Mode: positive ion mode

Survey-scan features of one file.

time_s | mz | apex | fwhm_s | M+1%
678 | 487.257 | 1.1e2 | 4 | -
681 | 335.270 | 1.1e2 | 24 | -
682 | 478.305 | 6.6e2 | 4 | 30
682 | 487.261 | 1.0e2 | 4 | -
682 | 469.247 | 6.2e1 | 8 | 30
684 | 579.294 | 8.5e1 | 5 | -
685 | 520.348 | 1.7e3 | 9 | 30
685 | 579.300 | 9.2e1 | 13 | 37
685 | 452.258 | 6.1e1 | 5 | 25
688 | 333.253 | 4.9e1 | 4 | -
689 | 487.259 | 7.5e1 | 12 | -
689 | 537.313 | 7.3e1 | 5 | -
691 | 353.281 | 1.5e2 | 11 | -
691 | 337.286 | 5.7e1 | 12 | -
694 | 479.312 | 8.5e1 | 10 | -
699 | 279.244 | 8.7e1 | 7 | -
700 | 279.239 | 9.2e1 | 18 | -
700 | 579.300 | 4.7e1 | 10 | -
705 | 141.968 | 7.9e1 | 9 | -
706 | 496.351 | 6.1e1 | 11 | -
708 | 113.970 | 4.7e1 | 52 | -
714 | 528.419 | 4.7e1 | 5 | -
716 | 440.368 | 8.0e1 | 14 | -
717 | 335.282 | 1.3e2 | 15 | -
718 | 401.302 | 1.3e2 | 9 | -
718 | 357.274 | 1.0e2 | 9 | -
718 | 445.322 | 7.2e1 | 10 | 25
719 | 379.316 | 7.7e1 | 10 | -
719 | 396.345 | 6.6e1 | 17 | -
719 | 380.346 | 6.9e1 | 6 | -
720 | 335.288 | 1.4e2 | 14 | -
720 | 410.360 | 5.8e1 | 8 | -
721 | 454.307 | 9.3e1 | 7 | -
722 | 141.967 | 8.7e1 | 42 | -
722 | 357.270 | 8.1e1 | 12 | -
725 | 496.350 | 3.9e2 | 17 | -
727 | 497.354 | 1.1e2 | 18 | -
731 | 523.374 | 4.7e1 | 5 | -
732 | 454.304 | 6.4e1 | 6 | -
745 | 139.993 | 5.5e1 | 27 | -
746 | 522.364 | 1.8e2 | 15 | -
746 | 523.374 | 6.1e1 | 6 | -
747 | 184.995 | 4.8e1 | 11 | -
750 | 100.512 | 5.2e1 | 55 | -
752 | 522.368 | 1.4e2 | 9 | -
752 | 141.965 | 6.4e1 | 36 | -
767 | 337.286 | 7.7e1 | 10 | -
774 | 139.993 | 7.1e1 | 24 | -
777 | 111.527 | 4.9e1 | 5 | -
786 | 143.966 | 4.8e1 | 30 | -
787 | 184.990 | 4.9e1 | 4 | -
797 | 447.263 | 6.0e1 | 3 | -
797 | 312.273 | 4.7e1 | 4 | -
798 | 337.288 | 5.7e1 | 5 | -
799 | 312.276 | 6.1e1 | 3 | -
801 | 465.274 | 1.0e2 | 26 | -
802 | 184.991 | 5.6e1 | 5 | -
802 | 539.202 | 4.8e1 | 7 | -
806 | 311.268 | 2.4e2 | 20 | -
808 | 141.968 | 4.9e1 | 5 | -
810 | 143.967 | 6.0e1 | 13 | -
819 | 447.257 | 4.9e1 | 6 | -
821 | 143.969 | 4.9e1 | 3 | -
825 | 141.977 | 5.9e1 | 3 | -
832 | 143.967 | 6.4e1 | 18 | -
849 | 505.263 | 5.8e1 | 7 | -
850 | 447.261 | 2.6e2 | 22 | -
851 | 466.273 | 7.9e1 | 6 | -
851 | 270.104 | 6.9e1 | 10 | 28
853 | 465.270 | 2.7e2 | 21 | -
853 | 311.269 | 8.3e1 | 18 | -
854 | 448.265 | 6.9e1 | 14 | -
854 | 539.201 | 8.0e1 | 18 | -
854 | 143.963 | 5.4e1 | 4 | -
856 | 270.102 | 6.2e1 | 7 | -
856 | 311.265 | 7.9e1 | 13 | -
859 | 270.106 | 6.0e1 | 8 | -
859 | 139.992 | 7.2e1 | 4 | -
861 | 448.265 | 5.9e1 | 3 | -
863 | 184.992 | 6.5e1 | 63 | -
865 | 466.279 | 5.5e1 | 18 | -
866 | 539.207 | 6.7e1 | 8 | -
866 | 541.207 | 6.0e1 | 10 | -
868 | 313.282 | 1.6e2 | 44 | -
869 | 143.962 | 4.7e1 | 6 | -
870 | 243.890 | 5.1e1 | 8 | -
871 | 243.895 | 5.6e1 | 5 | -
871 | 467.289 | 4.8e1 | 8 | -
873 | 143.966 | 6.2e1 | 23 | -
874 | 541.212 | 5.5e1 | 3 | -
875 | 539.202 | 6.3e1 | 16 | -
875 | 448.270 | 5.4e1 | 5 | -
876 | 256.269 | 9.2e1 | 4 | 21
876 | 243.890 | 5.7e1 | 5 | -
879 | 256.273 | 6.8e1 | 4 | -
879 | 637.315 | 1.8e2 | 5 | 28
880 | 184.993 | 7.6e1 | 12 | -
880 | 505.263 | 5.8e1 | 15 | -
880 | 466.273 | 5.7e1 | 3 | -
880 | 311.266 | 5.5e1 | 12 | -
880 | 541.210 | 5.2e1 | 12 | -
882 | 311.270 | 5.1e1 | 9 | -
886 | 182.969 | 5.5e1 | 9 | -
891 | 282.289 | 1.9e2 | 7 | -
897 | 140.999 | 5.0e1 | 27 | -
899 | 143.965 | 8.7e1 | 21 | -
901 | 243.894 | 1.1e2 | 44 | -
902 | 112.521 | 7.2e1 | 13 | -
902 | 284.921 | 5.5e1 | 9 | -
904 | 182.968 | 7.3e1 | 10 | -
904 | 507.279 | 4.9e1 | 16 | -
906 | 111.525 | 1.4e2 | 41 | -
906 | 115.970 | 5.5e1 | 29 | -
906 | 313.280 | 8.9e1 | 3 | -
907 | 112.020 | 4.0e2 | 54 | -
907 | 184.992 | 1.2e2 | 42 | -
907 | 113.020 | 8.5e1 | 43 | -
907 | 186.985 | 5.3e1 | 10 | -
907 | 165.997 | 5.0e1 | 11 | -
908 | 141.986 | 1.2e2 | 9 | -
908 | 139.994 | 1.8e2 | 36 | -
909 | 144.990 | 5.1e1 | 6 | -
909 | 182.971 | 8.0e1 | 40 | -
910 | 143.967 | 1.1e2 | 31 | -
910 | 144.987 | 5.6e1 | 4 | -
910 | 100.512 | 2.1e2 | 49 | -
910 | 223.996 | 6.0e1 | 23 | -
911 | 111.020 | 7.8e2 | 60 | -
913 | 141.000 | 7.6e1 | 29 | -
914 | 100.016 | 6.6e1 | 38 | -
915 | 112.522 | 8.8e1 | 41 | -
915 | 245.887 | 5.0e1 | 6 | -
916 | 141.983 | 9.9e1 | 7 | -
917 | 223.998 | 6.4e1 | 17 | -
917 | 101.077 | 5.7e1 | 8 | -
917 | 593.288 | 5.0e1 | 3 | -
918 | 141.990 | 7.7e1 | 6 | -
919 | 144.988 | 6.4e1 | 11 | -
922 | 186.987 | 4.7e1 | 6 | -
927 | 243.891 | 7.7e1 | 5 | -
930 | 184.992 | 8.3e1 | 23 | -
932 | 243.893 | 8.2e1 | 8 | -
932 | 141.989 | 7.7e1 | 11 | -
932 | 550.555 | 5.7e1 | 4 | -
932 | 139.994 | 1.3e2 | 26 | -
934 | 550.542 | 5.8e1 | 16 | -
934 | 564.562 | 5.5e1 | 4 | -
934 | 576.561 | 5.2e1 | 12 | -
935 | 540.563 | 4.8e1 | 11 | -
936 | 566.582 | 5.1e1 | 5 | -
936 | 592.586 | 4.8e1 | 5 | -
937 | 141.002 | 6.7e1 | 10 | -
937 | 604.598 | 5.6e1 | 12 | -
938 | 143.967 | 8.4e1 | 20 | -
938 | 111.525 | 7.9e1 | 25 | -
938 | 552.561 | 5.6e1 | 24 | -
938 | 578.577 | 5.6e1 | 13 | -
938 | 592.599 | 5.1e1 | 5 | -
938 | 223.996 | 4.8e1 | 14 | -
939 | 562.549 | 5.1e1 | 5 | -
939 | 339.350 | 5.4e1 | 7 | -
939 | 554.578 | 5.4e1 | 18 | -
940 | 384.362 | 6.6e1 | 10 | -
940 | 338.351 | 2.0e2 | 9 | -
940 | 406.340 | 1.0e2 | 9 | -
940 | 144.990 | 6.3e1 | 22 | -
941 | 562.542 | 5.1e1 | 22 | -
942 | 243.894 | 7.5e1 | 5 | -
942 | 580.588 | 5.8e1 | 13 | -
942 | 536.529 | 5.0e1 | 16 | 51
943 | 564.557 | 5.8e1 | 13 | -
943 | 841.538 | 5.5e1 | 4 | 52
943 | 580.597 | 5.7e1 | 4 | -
943 | 763.457 | 5.1e1 | 5 | -
943 | 538.553 | 5.0e1 | 6 | -
945 | 594.601 | 5.0e1 | 2 | -
946 | 620.629 | 5.0e1 | 4 | -
946 | 564.562 | 6.0e1 | 7 | -
946 | 141.987 | 4.9e1 | 4 | -
947 | 224.000 | 4.7e1 | 3 | -
948 | 578.575 | 7.2e1 | 10 | -
948 | 395.231 | 5.4e1 | 5 | -
948 | 141.000 | 4.9e1 | 10 | -
948 | 606.612 | 4.8e1 | 5 | -
949 | 144.991 | 7.1e1 | 6 | -
949 | 608.616 | 5.8e1 | 5 | -
950 | 552.565 | 6.2e1 | 5 | -
951 | 243.895 | 5.2e1 | 6 | -
953 | 566.575 | 6.4e1 | 30 | -
953 | 552.556 | 6.1e1 | 3 | 46
953 | 538.553 | 5.7e1 | 5 | -
954 | 338.355 | 7.0e1 | 3 | -
954 | 184.991 | 5.3e1 | 12 | -
954 | 564.560 | 6.7e1 | 4 | -
954 | 606.604 | 6.2e1 | 21 | -
954 | 590.572 | 5.2e1 | 9 | -
954 | 608.626 | 5.1e1 | 4 | -
955 | 636.654 | 5.7e1 | 37 | -
955 | 592.587 | 5.9e1 | 16 | -
955 | 554.572 | 4.9e1 | 7 | -
955 | 634.637 | 4.9e1 | 15 | -
957 | 536.532 | 4.9e1 | 10 | -
957 | 284.303 | 1.9e2 | 5 | -
957 | 510.514 | 4.7e1 | 7 | -
958 | 606.614 | 5.7e1 | 8 | -
958 | 578.576 | 6.8e1 | 23 | -
958 | 338.358 | 6.7e1 | 4 | -
958 | 538.545 | 5.2e1 | 6 | -
958 | 182.974 | 4.7e1 | 4 | -
959 | 604.588 | 5.4e1 | 9 | -
960 | 538.535 | 5.3e1 | 4 | -
960 | 554.579 | 4.9e1 | 7 | -
960 | 608.617 | 6.2e1 | 10 | 49
961 | 311.325 | 2.2e2 | 5 | -
961 | 310.317 | 8.4e2 | 5 | 26
961 | 620.620 | 6.3e1 | 8 | -
961 | 564.557 | 6.1e1 | 16 | -
965 | 592.595 | 5.9e1 | 15 | -
965 | 622.645 | 5.1e1 | 5 | -
965 | 634.637 | 5.1e1 | 11 | -
965 | 576.559 | 4.8e1 | 3 | -
965 | 580.589 | 7.0e1 | 28 | -
965 | 554.582 | 4.9e1 | 10 | -
966 | 552.559 | 5.6e1 | 14 | -
967 | 550.543 | 4.8e1 | 14 | -
968 | 338.351 | 6.2e1 | 5 | -
968 | 604.595 | 5.3e1 | 12 | -
970 | 622.629 | 4.8e1 | 10 | -
971 | 336.339 | 1.4e2 | 4 | -
971 | 338.353 | 6.6e1 | 26 | -
972 | 568.598 | 5.4e1 | 8 | -
972 | 590.572 | 5.0e1 | 16 | -
972 | 552.550 | 5.7e1 | 4 | -
973 | 608.632 | 5.0e1 | 4 | -
973 | 538.550 | 4.8e1 | 4 | -
974 | 634.625 | 5.5e1 | 7 | -
975 | 566.568 | 6.6e1 | 7 | -
976 | 580.597 | 7.2e1 | 10 | -
976 | 554.575 | 4.8e1 | 2 | -
977 | 608.623 | 5.4e1 | 4 | -
978 | 604.593 | 5.5e1 | 6 | -
978 | 620.619 | 5.3e1 | 7 | -
979 | 606.608 | 5.7e1 | 10 | -
979 | 538.540 | 5.0e1 | 3 | -
979 | 566.576 | 6.2e1 | 9 | -
980 | 620.615 | 4.7e1 | 8 | -
981 | 634.631 | 4.7e1 | 6 | -
983 | 592.594 | 5.8e1 | 11 | -
984 | 552.564 | 4.9e1 | 7 | -
985 | 610.201 | 9.3e1 | 10 | -
985 | 596.615 | 5.2e1 | 16 | -
985 | 594.601 | 5.1e1 | 5 | -
986 | 610.192 | 1.0e2 | 9 | 59
986 | 580.589 | 5.9e1 | 12 | -
987 | 550.546 | 4.9e1 | 13 | -
988 | 608.611 | 4.9e1 | 5 | -
990 | 606.601 | 5.8e1 | 9 | 63
990 | 634.640 | 5.2e1 | 7 | -
991 | 101.075 | 1.6e2 | 81 | -
991 | 632.619 | 4.7e1 | 9 | -
992 | 592.593 | 5.3e1 | 2 | -
993 | 582.602 | 5.0e1 | 11 | -
994 | 596.613 | 5.0e1 | 6 | -
999 | 413.275 | 8.0e2 | 4 | 28
999 | 804.561 | 8.5e1 | 2 | -
1000 | 391.293 | 6.3e2 | 3 | 27
1000 | 149.029 | 1.8e2 | 3 | -
1001 | 393.310 | 2.2e2 | 5 | 27
1001 | 371.330 | 6.9e1 | 3 | -
1004 | 580.595 | 5.4e1 | 7 | -
1005 | 594.607 | 5.4e1 | 11 | -
1007 | 102.134 | 4.9e1 | 7 | -
1008 | 592.587 | 4.8e1 | 13 | -
1008 | 536.176 | 8.7e1 | 7 | 51
1011 | 620.616 | 4.9e1 | 11 | -
1012 | 622.634 | 5.2e1 | 11 | -
1012 | 578.576 | 4.7e1 | 6 | -
1015 | 608.627 | 5.5e1 | 4 | -
1017 | 608.615 | 5.4e1 | 3 | -
1017 | 413.276 | 6.3e1 | 8 | -
1019 | 338.330 | 2.3e3 | 2 | -
1019 | 339.350 | 1.1e3 | 4 | -
1019 | 250.187 | 2.2e2 | 4 | -
1019 | 340.367 | 1.4e2 | 3 | -
1019 | 321.323 | 1.4e2 | 5 | 26
1019 | 676.692 | 1.2e2 | 3 | -
1020 | 228.205 | 1.2e2 | 4 | -
1020 | 312.339 | 7.8e1 | 4 | -
1020 | 406.336 | 6.9e1 | 4 | 21
1023 | 636.638 | 5.2e1 | 3 | 54
1024 | 596.628 | 5.1e1 | 5 | -
1025 | 580.587 | 6.4e1 | 17 | -
1025 | 566.573 | 6.0e1 | 9 | -
1025 | 592.584 | 6.1e1 | 18 | -
1025 | 582.603 | 5.9e1 | 5 | -
1025 | 564.556 | 5.8e1 | 13 | -
1026 | 620.621 | 7.3e1 | 30 | -
1026 | 750.535 | 2.6e2 | 6 | 58
1026 | 763.530 | 1.1e2 | 5 | -
1026 | 685.450 | 1.1e2 | 5 | 51
1026 | 708.518 | 1.1e2 | 3 | 45
1026 | 742.512 | 9.4e1 | 6 | 56
1027 | 764.549 | 1.7e2 | 5 | 40
1027 | 663.468 | 1.0e2 | 5 | -
1027 | 708.532 | 9.1e1 | 7 | 54
1027 | 606.603 | 7.2e1 | 20 | -
1027 | 662.666 | 5.1e1 | 9 | -
1028 | 636.653 | 6.2e1 | 11 | -
1028 | 605.582 | 5.4e1 | 7 | -
1029 | 607.594 | 5.2e1 | 5 | -
1030 | 610.634 | 6.4e1 | 28 | -
1030 | 662.674 | 5.2e1 | 4 | -
1030 | 674.668 | 4.9e1 | 14 | -
1031 | 650.669 | 5.8e1 | 20 | -
1031 | 564.565 | 5.7e1 | 8 | -
1031 | 604.580 | 5.5e1 | 6 | -
1032 | 678.694 | 4.8e1 | 6 | -
1033 | 608.623 | 7.4e1 | 22 | -
1033 | 592.590 | 6.5e1 | 7 | -
1033 | 590.581 | 5.7e1 | 3 | -
1033 | 524.537 | 4.8e1 | 4 | -
1033 | 660.655 | 4.7e1 | 7 | -
1035 | 622.633 | 7.0e1 | 25 | -
1035 | 596.617 | 6.0e1 | 10 | -
1035 | 648.651 | 5.3e1 | 11 | -
1035 | 536.532 | 5.0e1 | 6 | -
1035 | 624.641 | 4.9e1 | 4 | -
1035 | 538.549 | 5.2e1 | 5 | -
1035 | 644.620 | 4.7e1 | 6 | -
1036 | 578.579 | 6.6e1 | 5 | -
1036 | 604.591 | 5.5e1 | 11 | -
1036 | 566.569 | 5.0e1 | 4 | -
1036 | 648.639 | 6.7e1 | 10 | -
1036 | 590.571 | 6.1e1 | 17 | -
1036 | 607.603 | 4.7e1 | 9 | -
1037 | 606.608 | 6.3e1 | 4 | -
1037 | 576.565 | 5.1e1 | 6 | -
1037 | 634.636 | 7.4e1 | 23 | -
1037 | 582.610 | 5.0e1 | 4 | -
1038 | 632.623 | 5.8e1 | 9 | -
1038 | 593.584 | 5.0e1 | 8 | -
1038 | 594.604 | 7.2e1 | 17 | 53
1039 | 676.671 | 5.7e1 | 10 | -
1040 | 562.546 | 4.8e1 | 12 | -
1041 | 606.600 | 7.5e1 | 16 | -
1041 | 620.613 | 7.2e1 | 5 | -
1041 | 646.640 | 5.4e1 | 16 | -
1041 | 604.582 | 5.1e1 | 4 | -
1041 | 540.556 | 5.1e1 | 11 | -
1041 | 638.656 | 4.8e1 | 4 | -
1042 | 609.617 | 5.1e1 | 8 | -
1043 | 580.594 | 6.5e1 | 4 | -
1043 | 576.552 | 5.0e1 | 4 | -
1043 | 566.571 | 7.1e1 | 29 | -
1043 | 636.642 | 7.0e1 | 15 | -
1043 | 568.584 | 5.2e1 | 9 | -
1044 | 564.558 | 6.9e1 | 20 | -
1044 | 632.614 | 6.9e1 | 7 | -
1045 | 604.590 | 5.5e1 | 12 | -
1045 | 662.659 | 5.4e1 | 4 | -
1045 | 550.540 | 4.9e1 | 10 | -
1047 | 608.618 | 7.5e1 | 20 | -
1047 | 621.612 | 5.3e1 | 7 | -
1047 | 664.677 | 5.1e1 | 6 | -
1047 | 636.654 | 5.6e1 | 13 | -
1047 | 678.685 | 5.0e1 | 14 | -
1048 | 648.645 | 6.1e1 | 8 | -
1048 | 552.555 | 5.8e1 | 28 | -
1048 | 607.595 | 5.4e1 | 10 | -
1049 | 660.653 | 5.5e1 | 9 | -
1049 | 562.532 | 4.9e1 | 8 | -
1049 | 538.540 | 4.9e1 | 37 | -
1050 | 650.658 | 5.6e1 | 7 | -
1050 | 605.598 | 4.9e1 | 8 | -
1051 | 618.605 | 5.5e1 | 4 | -
1051 | 538.545 | 5.1e1 | 7 | -
1051 | 580.596 | 7.0e1 | 6 | -
1052 | 662.656 | 5.0e1 | 5 | -
1052 | 634.632 | 6.2e1 | 4 | -
1052 | 690.670 | 5.1e1 | 6 | -
1052 | 666.695 | 5.1e1 | 5 | -
1053 | 578.576 | 6.5e1 | 6 | 54
1053 | 650.666 | 5.1e1 | 3 | -
1053 | 646.627 | 5.4e1 | 11 | -
1053 | 660.644 | 5.3e1 | 7 | -
1053 | 578.566 | 5.1e1 | 6 | -
1055 | 606.610 | 6.9e1 | 12 | -
1055 | 171.192 | 1.6e2 | 5 | -
1055 | 100.115 | 9.1e1 | 3 | -
1055 | 102.133 | 8.6e1 | 8 | -
1055 | 592.580 | 5.4e1 | 4 | -
1056 | 467.117 | 1.0e2 | 3 | -
1056 | 634.640 | 4.9e1 | 4 | -
1058 | 578.575 | 4.8e1 | 3 | -
1058 | 265.972 | 8.1e1 | 14 | -
1059 | 226.961 | 1.9e2 | 13 | -
1059 | 430.925 | 1.2e2 | 11 | -
1059 | 362.938 | 7.5e1 | 8 | -
1059 | 650.649 | 5.7e1 | 7 | -
1059 | 604.585 | 5.5e1 | 11 | -
